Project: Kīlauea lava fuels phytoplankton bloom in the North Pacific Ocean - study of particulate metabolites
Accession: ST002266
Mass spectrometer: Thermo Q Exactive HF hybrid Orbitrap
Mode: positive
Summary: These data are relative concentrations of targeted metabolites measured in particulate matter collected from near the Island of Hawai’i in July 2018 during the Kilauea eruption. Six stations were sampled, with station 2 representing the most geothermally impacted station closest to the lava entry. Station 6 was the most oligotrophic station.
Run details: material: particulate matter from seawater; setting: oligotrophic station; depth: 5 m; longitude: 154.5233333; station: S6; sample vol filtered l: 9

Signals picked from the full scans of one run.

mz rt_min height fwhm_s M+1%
160.0229 2.76 8.5e4 53 -
213.2834 2.76 6.5e4 8 -
214.9001 2.76 6.4e4 10 -
115.0950 2.76 3.2e4 111 -
158.0029 2.77 7.0e5 111 -
215.0895 2.77 2.6e5 61 -
124.0414 2.78 4.1e5 12 -
97.0081 2.78 5.2e4 118 -
150.0142 2.79 4.1e5 212 -
122.0195 2.79 3.9e5 171 -
393.2096 2.79 1.8e5 5 19
216.0963 2.79 1.7e5 35 -
416.2856 2.79 9.8e4 5 -
291.1057 2.79 3.9e4 45 -
108.5179 2.79 3.3e4 19 -
184.5399 2.79 5.5e4 11 -
329.0398 2.79 3.4e4 30 -
371.2277 2.80 1.6e5 5 20
94.5463 2.80 1.6e5 5 -
171.1015 2.81 4.4e4 4 -
153.0546 2.81 3.3e4 77 -
141.9835 2.82 7.3e4 2 -
220.0508 2.82 5.8e4 130 -
148.0185 2.84 3.8e5 255 -
102.0135 2.84 1.5e5 210 -
141.9834 2.84 7.5e4 3 -
173.9588 2.84 4.2e4 15 -
199.9966 2.84 3.5e4 127 -
180.5746 2.85 4.7e4 5 -
228.0689 2.86 3.8e5 269 -
111.5222 2.87 3.8e4 10 -
180.5746 2.89 4.4e4 3 -
298.0421 2.89 4.2e4 37 -
109.0420 2.89 3.3e4 16 -
402.2336 2.89 1.1e5 4 -
222.6146 2.89 4.6e4 4 -
141.9834 2.90 5.9e4 3 -
111.5220 2.91 3.8e4 2 -
177.1325 2.91 3.6e4 3 -
329.1344 2.91 4.0e4 4 -
146.0934 2.91 3.6e4 4 -
165.0458 2.91 3.3e4 14 -
214.9003 2.92 5.0e4 3 -
213.2833 2.92 4.9e4 3 -
99.0141 2.93 8.2e4 8 -
180.5746 2.94 4.4e4 5 -
263.9260 2.94 4.2e4 123 -
128.1072 2.94 3.7e4 23 -
124.0414 2.95 3.8e5 13 -
99.0139 2.95 7.1e4 2 -
172.9962 2.96 4.0e4 9 -
152.0324 2.97 3.4e4 37 -
163.1329 2.99 1.2e5 8 -
185.1148 2.99 9.5e4 6 -
252.0456 2.99 3.7e4 17 -
190.0321 3.00 8.4e4 4 -
180.5744 3.00 4.8e4 3 -
207.0586 3.00 3.4e4 3 -
273.1268 3.00 4.5e4 114 -
325.1758 3.01 1.3e5 4 24
213.2833 3.01 4.4e4 4 -
214.9002 3.01 4.0e4 4 -
111.5221 3.01 3.9e4 4 -
94.5460 3.02 1.6e5 6 -
171.1014 3.02 4.2e4 5 -
99.0141 3.03 7.9e4 4 -
141.9834 3.03 6.5e4 3 -
214.0642 3.03 3.7e4 2 -
139.9822 3.04 6.8e4 195 -
197.0948 3.04 6.6e4 5 -
416.2127 3.04 3.3e4 4 -
180.5742 3.04 3.8e4 7 -
94.5463 3.05 1.3e5 5 -
197.0969 3.07 1.7e5 4 -
196.0907 3.07 5.5e5 4 -
151.0914 3.07 1.5e5 4 -
219.0788 3.07 4.7e4 4 -
150.0852 3.08 5.2e5 4 9
218.0726 3.08 1.4e5 4 -
214.0644 3.08 3.6e4 3 -
178.0801 3.09 5.0e4 4 -
149.0789 3.09 3.5e4 4 -
99.0141 3.10 7.3e4 4 -
141.9834 3.10 6.6e4 4 -
111.5220 3.10 3.4e4 3 -
172.9961 3.10 3.5e4 7 -
180.5747 3.11 3.9e4 8 -
171.1015 3.11 3.8e4 5 -
222.6149 3.12 3.6e4 4 -
99.0141 3.13 6.9e4 3 -
141.9834 3.13 5.9e4 2 -
213.2832 3.13 4.7e4 5 -
214.9004 3.13 4.7e4 5 -
138.0550 3.14 3.4e4 126 -
124.0414 3.15 3.4e5 5 6
214.1153 3.15 4.3e4 5 -
141.9834 3.16 6.0e4 2 -
172.9959 3.16 3.2e4 2 -
94.5459 3.18 1.3e5 4 -
439.1016 3.18 4.4e4 5 -
183.9885 3.19 5.8e4 20 -
229.0723 3.19 4.8e4 165 -
172.9961 3.19 4.0e4 4 -
171.1014 3.20 3.8e4 5 -
99.0141 3.21 7.5e4 18 -
124.0414 3.25 3.0e5 4 -
111.5222 3.25 3.9e4 10 -
94.5462 3.25 1.4e5 4 -
200.9913 3.26 5.7e4 37 -
214.0640 3.26 4.1e4 11 -
171.1015 3.26 3.8e4 4 -
393.1529 3.27 5.1e4 4 -
180.5740 3.27 3.3e4 10 -
171.1013 3.30 3.5e4 3 -
172.9963 3.30 3.4e4 6 -
124.0414 3.30 3.2e5 4 6
141.9835 3.30 6.5e4 113 -
111.5221 3.34 3.7e4 5 -
171.1013 3.34 3.3e4 3 -
124.0414 3.35 3.1e5 2 -
222.6148 3.35 4.2e4 2 -
120.0238 3.36 8.6e5 2 -
94.5461 3.36 1.4e5 7 -
172.9959 3.36 3.9e4 2 -
111.5221 3.38 4.5e4 3 -
214.1152 3.38 3.8e4 4 -
124.0414 3.38 3.1e5 4 -
213.2834 3.38 4.0e4 4 -
283.0060 3.39 3.3e4 12 -
94.5460 3.42 1.5e5 11 -
120.0238 3.43 8.7e5 6 -
111.5221 3.43 3.9e4 2 -
214.0639 3.43 3.8e4 4 -
180.5746 3.43 3.7e4 8 -
171.1014 3.46 3.9e4 1 -
124.0414 3.46 3.4e5 9 -
99.0141 3.47 6.8e4 19 -
172.9963 3.49 3.9e4 10 -
120.0238 3.51 8.4e5 3 -
214.1152 3.52 4.0e4 6 -
120.0238 3.55 7.6e5 2 3
135.0441 3.55 4.3e4 63 -
171.1012 3.55 3.3e4 5 -
158.0029 3.55 7.0e5 37 -
418.5526 3.55 5.0e4 7 -
124.0414 3.56 3.1e5 3 -
111.5221 3.56 4.2e4 3 -
163.0390 3.56 1.3e5 5 -
251.1854 3.56 3.7e4 9 -
172.9962 3.58 4.4e4 3 -
94.5464 3.59 1.6e5 5 -
273.1672 3.59 5.6e4 9 -
120.0238 3.60 7.6e5 3 -
171.1014 3.60 3.7e4 4 -
111.0206 3.60 4.5e5 24 -
180.5744 3.60 3.9e4 10 -
254.0700 3.61 4.6e4 4 -
120.0238 3.62 7.8e5 3 -
124.0414 3.63 3.3e5 6 -
415.2539 3.63 1.2e5 4 26
437.2360 3.63 9.5e4 4 -
128.1071 3.63 3.3e4 84 -
460.3118 3.64 7.2e4 4 -
222.6146 3.64 4.7e4 8 -
171.1014 3.64 4.0e4 2 -
111.5221 3.64 3.9e4 8 -
340.0720 3.64 3.5e4 33 -
190.0582 3.64 3.2e4 28 -
172.9963 3.65 4.2e4 16 -
130.0081 3.65 4.5e5 273 -
433.0295 3.65 1.3e5 48 -
169.9976 3.65 6.6e4 256 -
188.5634 3.66 1.7e5 34 -
180.5745 3.66 4.8e4 5 -
216.0963 3.67 1.6e5 31 -
94.5460 3.67 1.7e5 9 -
160.0304 3.67 9.8e4 104 -
241.1046 3.67 5.1e4 3 -
171.1008 3.67 3.2e4 3 -
214.0640 3.68 4.3e4 12 -
111.5380 3.68 3.8e4 15 -
213.2832 3.69 5.2e4 8 -
214.9004 3.69 5.1e4 9 -
214.1153 3.70 4.0e4 3 -
123.0458 3.70 3.5e4 7 -
171.1013 3.71 3.4e4 4 -
158.0029 3.72 7.3e5 11 6
111.0206 3.72 4.8e5 8 -
120.0238 3.72 7.8e5 5 -
446.2598 3.72 1.1e5 3 -
111.5219 3.72 5.2e4 3 -
433.5312 3.72 4.2e4 5 -
173.0809 3.74 1.7e5 4 -
262.1650 3.74 1.4e5 4 17
155.0703 3.74 6.5e4 6 -
180.5746 3.74 5.4e4 6 -
217.1070 3.75 8.5e5 4 9
239.0890 3.75 3.2e5 4 12
234.1337 3.75 1.8e5 4 14
233.9667 3.75 6.0e4 162 -
